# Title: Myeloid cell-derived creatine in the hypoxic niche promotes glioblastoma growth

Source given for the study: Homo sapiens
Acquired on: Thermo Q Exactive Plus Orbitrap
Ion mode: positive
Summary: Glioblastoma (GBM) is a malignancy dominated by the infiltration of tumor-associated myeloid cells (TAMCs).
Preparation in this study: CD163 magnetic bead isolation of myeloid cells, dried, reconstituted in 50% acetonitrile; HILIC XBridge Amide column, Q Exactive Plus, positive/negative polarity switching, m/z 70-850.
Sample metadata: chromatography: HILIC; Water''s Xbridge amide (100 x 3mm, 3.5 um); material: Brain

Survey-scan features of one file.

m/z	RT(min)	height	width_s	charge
204.087	12.33	3.5e5	20	-
243.038	12.33	3.1e5	14	-
234.145	12.33	2.5e5	16	-
305.098	12.33	1.4e5	16	-
170.045	12.33	1.1e5	12	-
159.076	12.33	1.0e5	16	-
402.161	12.33	9.4e4	16	-
395.967	12.33	7.2e4	27	-
139.123	12.33	5.3e4	20	-
292.114	12.36	3.4e5	14	-
358.876	12.36	9.8e4	35	-
142.123	12.36	8.3e4	49	-
166.097	12.36	8.3e4	86	-
302.063	12.36	6.8e4	22	-
83.063	12.36	6.2e4	20	-
436.879	12.36	5.2e4	12	-
117.066	12.39	2.7e5	164	-
307.161	12.39	1.8e5	35	-
328.125	12.39	1.2e5	14	-
248.160	12.39	1.2e5	20	-
138.055	12.39	6.7e4	27	-
256.928	12.39	5.9e4	27	-
74.060	12.43	2.4e6	57	-
105.042	12.43	1.6e6	27	-
503.257	12.43	1.2e6	14	1
91.095	12.43	7.6e4	41	-
134.109	12.43	5.1e4	92	-
134.045	12.46	8.2e5	25	-
308.109	12.46	3.7e5	18	-
302.946	12.46	2.9e5	47	-
414.884	12.46	2.9e5	61	-
333.140	12.46	2.7e5	18	-
198.088	12.46	1.6e5	31	-
125.071	12.46	1.6e5	227	-
376.171	12.46	1.2e5	12	-
114.063	12.46	1.0e5	31	-
570.821	12.46	1.0e5	10	-
385.146	12.46	8.9e4	20	-
270.070	12.46	6.7e4	12	-
286.043	12.46	6.4e4	16	-
187.108	12.46	6.2e4	78	-
229.235	12.46	5.8e4	43	-
168.093	12.46	5.5e4	21	-
345.140	12.49	2.6e5	16	-
318.920	12.49	2.1e5	55	-
313.064	12.49	1.6e5	16	-
455.090	12.49	1.3e5	10	-
362.155	12.49	1.0e5	16	-
307.113	12.49	9.6e4	33	-
266.160	12.49	8.2e4	41	-
200.164	12.49	8.0e4	153	-
340.902	12.49	6.6e4	43	-
148.087	12.49	6.4e4	14	-
306.300	12.49	6.1e4	18	-
287.146	12.53	2.5e6	14	1
248.088	12.53	8.9e5	20	1
309.128	12.53	1.9e5	16	-
232.140	12.53	1.9e5	14	-
121.040	12.53	1.7e5	176	-
161.092	12.53	1.3e5	53	-
405.208	12.53	6.7e4	10	-
75.055	12.53	6.4e4	35	-
91.052	12.53	6.2e4	65	-
498.759	12.53	5.9e4	10	-
318.300	12.53	5.9e4	49	-
476.306	12.53	5.4e4	27	-
132.085	12.53	5.1e4	18	-
224.128	12.53	5.0e4	16	-
191.066	12.56	1.7e6	14	1
291.082	12.56	1.1e6	16	1
727.698	12.56	2.7e5	8	3
317.193	12.56	2.1e5	14	-
475.251	12.56	1.4e5	12	-
325.102	12.56	1.3e5	12	-
359.156	12.56	1.2e5	16	-
289.187	12.56	1.2e5	10	-
176.894	12.56	9.0e4	61	-
342.140	12.56	8.3e4	10	-
293.098	12.56	7.7e4	20	-
155.093	12.56	6.7e4	80	-
150.076	12.56	6.1e4	43	-
96.044	12.56	5.9e4	110	-
64.016	12.59	2.2e6	147	-
133.032	12.59	4.7e5	121	-
329.038	12.59	2.5e5	16	-
275.171	12.59	2.3e5	12	-
137.046	12.59	1.9e5	196	-
485.100	12.59	1.3e5	12	-
503.282	12.59	1.2e5	14	-
349.135	12.59	1.2e5	12	-
160.097	12.59	9.4e4	96	-
431.261	12.59	7.4e4	12	-
146.019	12.59	7.3e4	25	-
474.835	12.59	7.1e4	33	-
165.054	12.59	6.7e4	14	-
141.138	12.59	6.2e4	14	-
88.039	12.59	6.0e4	70	-
432.246	12.62	2.7e5	14	-
140.053	12.62	7.7e4	61	-
348.140	12.62	6.8e4	8	-
160.920	12.62	6.8e4	37	-
416.213	12.62	5.9e4	16	-
220.118	12.62	5.7e4	61	-
202.144	12.62	5.0e4	25	-
315.152	12.66	9.1e5	14	1
70.065	12.66	7.3e5	100	-
275.160	12.66	2.4e5	16	-
109.028	12.66	2.1e5	16	-
238.038	12.66	1.6e5	12	-
290.171	12.66	1.1e5	14	-
225.016	12.66	9.4e4	14	-
298.128	12.66	9.0e4	98	-
279.067	12.66	7.5e4	10	-
600.236	12.66	7.4e4	12	-
370.849	12.66	6.0e4	29	-
138.055	12.66	5.7e4	43	-
243.026	12.69	1.1e6	37	1
218.150	12.69	5.7e5	20	1
283.019	12.69	4.7e5	20	-
298.993	12.69	4.0e5	16	-
260.053	12.69	2.2e5	18	-
207.005	12.69	1.5e5	14	-
303.177	12.69	1.1e5	16	-
294.689	12.69	8.3e4	20	-
230.140	12.69	7.4e4	27	-
280.139	12.69	6.2e4	47	-
249.144	12.72	2.3e5	18	-
319.125	12.72	2.3e5	16	-
663.866	12.72	2.0e5	16	2
273.130	12.72	1.6e5	12	-
250.128	12.72	1.6e5	76	-
338.030	12.72	1.5e5	16	-
407.228	12.72	7.9e4	37	-
360.140	12.72	7.5e4	14	-
275.934	12.72	7.2e4	153	-
275.135	12.72	6.7e4	10	-
319.090	12.72	6.5e4	8	-
133.076	12.72	5.0e4	16	-
157.170	12.75	1.7e6	37	1
123.055	12.75	1.4e6	63	-
423.732	12.75	1.2e6	14	2
273.119	12.75	1.1e6	18	1
313.016	12.75	6.4e5	14	1
174.896	12.75	5.6e5	143	-
357.934	12.75	2.7e5	76	-
522.203	12.75	1.8e5	18	-
272.873	12.75	1.7e5	49	-
377.203	12.75	1.3e5	10	-
316.961	12.75	9.4e4	88	-
116.066	12.75	8.7e4	67	-
527.220	12.75	8.3e4	10	-
376.182	12.75	7.5e4	12	-
433.156	12.75	7.0e4	8	-
256.263	12.75	6.5e4	27	-
430.241	12.75	6.2e4	10	-
242.248	12.75	5.5e4	49	-
436.865	12.75	5.4e4	33	-
221.081	12.75	5.1e4	8	-
145.050	12.79	9.5e4	10	-
846.452	12.79	7.5e4	8	-
293.687	12.82	2.9e5	14	2
255.047	12.82	2.4e5	14	-
338.119	12.82	1.2e5	8	-
692.689	12.82	9.0e4	12	3
488.357	12.82	7.4e4	57	-
379.915	12.82	7.3e4	45	-
452.840	12.82	7.3e4	47	-
284.053	12.82	6.9e4	14	-
180.087	12.82	5.5e4	10	-
504.266	12.85	2.5e5	14	-
305.109	12.85	1.9e5	14	-
528.143	12.85	1.3e5	12	-
116.075	12.85	7.3e4	22	-
169.133	12.85	6.0e4	53	-
114.091	12.89	1.9e6	59	-
705.353	12.89	3.6e5	10	2
291.166	12.89	3.2e5	12	-
535.947	12.89	1.7e5	12	3
548.803	12.89	1.2e5	12	-
104.992	12.89	1.2e5	104	-
241.639	12.89	1.1e5	22	-
803.415	12.89	9.4e4	12	2
192.050	12.89	9.1e4	10	-
243.134	12.89	8.4e4	106	-
398.215	12.89	7.1e4	12	-
298.052	12.89	7.0e4	8	-
361.182	12.89	6.9e4	12	-
347.192	12.89	6.7e4	12	-
98.060	12.89	6.0e4	43	-
151.058	12.89	6.0e4	98	-
220.093	12.89	5.5e4	14	-
79.990	12.92	2.3e6	35	-
114.062	12.92	1.2e5	47	-
264.232	12.92	1.0e5	147	-
432.237	12.92	9.4e4	45	-
107.053	12.92	8.6e4	41	-
374.214	12.92	7.4e4	18	-
133.133	12.92	7.1e4	74	-
347.334	12.92	6.0e4	57	-
648.318	12.92	5.5e4	16	-
212.103	12.92	5.5e4	37	-
254.150	12.92	5.3e4	16	-
224.128	12.92	5.0e4	14	-
129.102	12.95	2.1e6	20	1
246.181	12.95	1.2e6	14	1
265.139	12.95	2.3e5	18	-
278.987	12.95	2.0e5	16	-
263.013	12.95	1.9e5	14	-
290.146	12.95	1.3e5	12	-
244.165	12.95	9.7e4	59	-
268.164	12.95	7.4e4	12	-
362.203	12.95	6.6e4	22	-
172.072	12.95	5.2e4	20	-
274.274	12.95	5.0e4	20	-
247.166	12.98	1.6e6	168	1
287.146	12.98	8.8e5	16	1
132.098	12.98	2.0e5	53	-
592.829	12.98	1.7e5	14	2
343.234	12.98	1.5e5	16	-
305.182	12.98	1.4e5	14	-
511.238	12.98	1.4e5	12	2
267.661	12.98	1.2e5	18	-
313.029	12.98	1.1e5	18	-
386.214	12.98	1.0e5	12	-
289.162	12.98	8.6e4	16	-
274.069	12.98	6.6e4	14	-
200.032	12.98	5.9e4	12	-
145.133	12.98	5.1e4	43	-
277.103	13.02	7.8e5	14	1
273.037	13.02	4.6e5	20	1
308.074	13.02	1.8e5	18	-
291.047	13.02	1.8e5	16	-
234.145	13.02	1.6e5	10	-
329.003	13.02	1.3e5	16	-
237.016	13.02	1.1e5	14	-
394.352	13.02	9.0e4	57	-
148.080	13.02	8.0e4	86	-
653.325	13.02	6.1e4	14	-
515.111	13.05	1.1e6	14	1
204.134	13.05	4.0e5	16	-
275.171	13.05	3.9e5	16	-
450.018	13.05	3.0e5	18	-
465.992	13.05	2.9e5	18	-
592.680	13.05	2.0e5	21	-
553.067	13.05	1.2e5	10	-
629.982	13.05	1.1e5	8	-
290.063	13.05	1.0e5	16	-
219.005	13.05	9.5e4	16	-
263.124	13.05	6.6e4	33	-
173.136	13.05	5.8e4	49	-
258.037	13.05	5.3e4	25	-
79.990	13.08	2.5e6	23	-
300.983	13.08	2.3e5	143	-
333.188	13.08	1.8e5	14	-
537.093	13.08	9.1e4	14	-
208.133	13.08	7.2e4	70	-
90.058	13.08	6.5e4	12	-
510.027	13.08	5.9e4	16	-
703.375	13.11	2.5e5	18	3
561.251	13.11	2.2e5	12	-
332.192	13.11	1.3e5	16	-
414.162	13.11	1.2e5	18	-
247.140	13.11	1.0e5	16	-
292.151	13.11	8.6e4	12	-
482.198	13.11	7.8e4	10	-
585.685	13.11	7.5e4	12	-
120.056	13.11	7.0e4	27	-
769.246	13.11	5.0e4	10	-
114.091	13.15	1.8e6	14	-
261.037	13.15	1.7e6	16	1
152.054	13.15	3.1e5	267	-
232.140	13.15	2.3e5	12	-
593.014	13.15	2.2e5	23	3
121.084	13.15	1.4e5	219	-
247.094	13.15	1.2e5	22	-
488.357	13.15	7.3e4	20	-
168.092	13.15	6.2e4	41	-
282.100	13.15	5.0e4	72	-
262.140	13.18	3.5e5	12	-
284.171	13.18	1.1e5	23	-
188.071	13.18	7.8e4	163	-
297.142	13.18	7.5e4	10	-
341.193	13.18	6.0e4	20	-
340.081	13.18	5.4e4	12	-
263.087	13.21	8.6e5	14	1
374.155	13.21	6.4e5	14	-
368.041	13.21	1.4e5	18	-
285.069	13.21	7.6e4	10	-
212.128	13.21	6.4e4	22	-
118.123	13.21	6.3e4	74	-
391.145	13.21	5.8e4	22	-
348.140	13.24	2.7e5	14	-
636.001	13.24	2.2e5	10	3
405.161	13.24	1.1e5	12	-
349.172	13.24	9.7e4	12	-
395.890	13.24	6.3e4	55	-
245.077	13.24	5.7e4	10	-
279.155	13.28	7.2e5	27	1
304.161	13.28	2.6e5	23	-
364.134	13.28	1.7e5	22	-
166.079	13.28	8.1e4	88	-
140.053	13.28	5.7e4	12	-
114.091	13.31	1.6e6	6	-
320.661	13.31	1.8e5	12	-
359.192	13.31	1.7e5	18	-
76.076	13.31	6.9e4	65	-
287.027	13.31	6.8e4	14	-
242.053	13.31	5.3e4	24	-
105.042	13.34	1.2e6	22	-
249.072	13.34	8.7e5	14	1
363.187	13.34	4.6e5	14	1
513.517	13.34	2.3e5	8	-
513.267	13.34	1.8e5	14	-
319.119	13.34	1.6e5	16	-
390.198	13.34	1.6e5	18	-
260.053	13.34	1.2e5	29	-
637.230	13.34	8.5e4	16	-
222.112	13.34	7.1e4	119	-
358.208	13.34	5.1e4	20	-
684.018	13.37	2.1e6	14	3
142.026	13.37	1.0e6	31	-
261.156	13.37	8.0e5	14	1
303.047	13.37	3.2e5	18	-
333.177	13.37	2.0e5	16	-
570.636	13.37	1.2e5	10	-
170.092	13.37	7.6e4	149	-
245.150	13.37	6.9e4	16	-
154.086	13.37	6.7e4	47	-
91.095	13.37	5.6e4	31	-
244.184	13.37	5.3e4	14	-
174.132	13.37	5.0e4	29	-
134.108	13.37	4.9e4	14	-
377.130	13.41	2.2e5	12	-
438.232	13.41	9.6e4	10	-
223.075	13.41	9.2e4	10	-
166.097	13.41	7.3e4	49	-
247.140	13.41	6.8e4	10	-
173.092	13.41	5.4e4	41	-
79.990	13.44	2.3e6	8	-
186.016	13.44	2.6e5	16	-
494.769	13.44	1.3e5	10	-
291.113	13.44	1.0e5	12	-
411.089	13.44	8.2e4	12	-
260.160	13.44	7.0e4	27	-
269.107	13.44	6.9e4	123	-
716.362	13.44	5.9e4	12	-
329.085	13.47	6.0e5	12	1
313.112	13.47	5.4e5	14	-
347.192	13.47	3.5e5	14	-
319.161	13.47	2.7e5	16	-
407.141	13.47	2.1e5	18	-
360.140	13.47	1.9e5	24	-
404.189	13.47	1.1e5	16	-
214.082	13.47	6.5e4	41	-
404.214	13.47	6.1e4	14	-
256.264	13.47	6.0e4	20	-
110.060	13.47	5.6e4	69	-
208.162	13.47	5.3e4	12	-
122.081	13.50	1.3e6	147	-
334.124	13.50	8.2e5	12	1
263.160	13.50	4.5e5	16	-
577.860	13.50	2.6e5	14	2
290.146	13.50	2.1e5	12	-
350.119	13.50	2.1e5	12	-
346.125	13.50	1.8e5	10	-
225.123	13.50	1.2e5	14	-
338.207	13.50	1.2e5	12	-
291.166	13.50	9.2e4	18	-
266.043	13.50	8.9e4	8	-
233.149	13.50	7.7e4	12	-
372.080	13.50	7.4e4	10	-
179.982	13.50	6.6e4	18	-
306.093	13.50	6.5e4	10	-
88.039	13.50	6.1e4	31	-
168.065	13.50	6.1e4	35	-
278.105	13.50	5.9e4	24	-
140.011	13.50	5.9e4	16	-
243.678	13.50	4.9e4	14	-
76.039	13.54	2.0e6	94	-
261.037	13.54	1.9e6	16	1
243.026	13.54	1.1e6	16	-
298.176	13.54	9.6e5	24	1
225.016	13.54	8.1e5	14	-
204.134	13.54	6.6e5	16	1
298.993	13.54	6.2e5	16	-
127.039	13.54	4.6e5	14	-
655.819	13.54	1.9e5	12	2
284.053	13.54	1.4e5	16	-
521.066	13.54	1.1e5	10	-
418.951	13.54	9.7e4	16	-
171.076	13.54	8.0e4	69	-
356.106	13.54	6.5e4	8	-
150.076	13.54	6.4e4	14	-
166.093	13.54	5.9e4	14	-
400.305	13.54	5.6e4	33	-
137.065	13.54	5.1e4	24	-
79.990	13.57	2.5e6	14	-
283.019	13.57	5.2e5	20	-
207.005	13.57	1.3e5	18	-
114.062	13.57	1.2e5	45	-
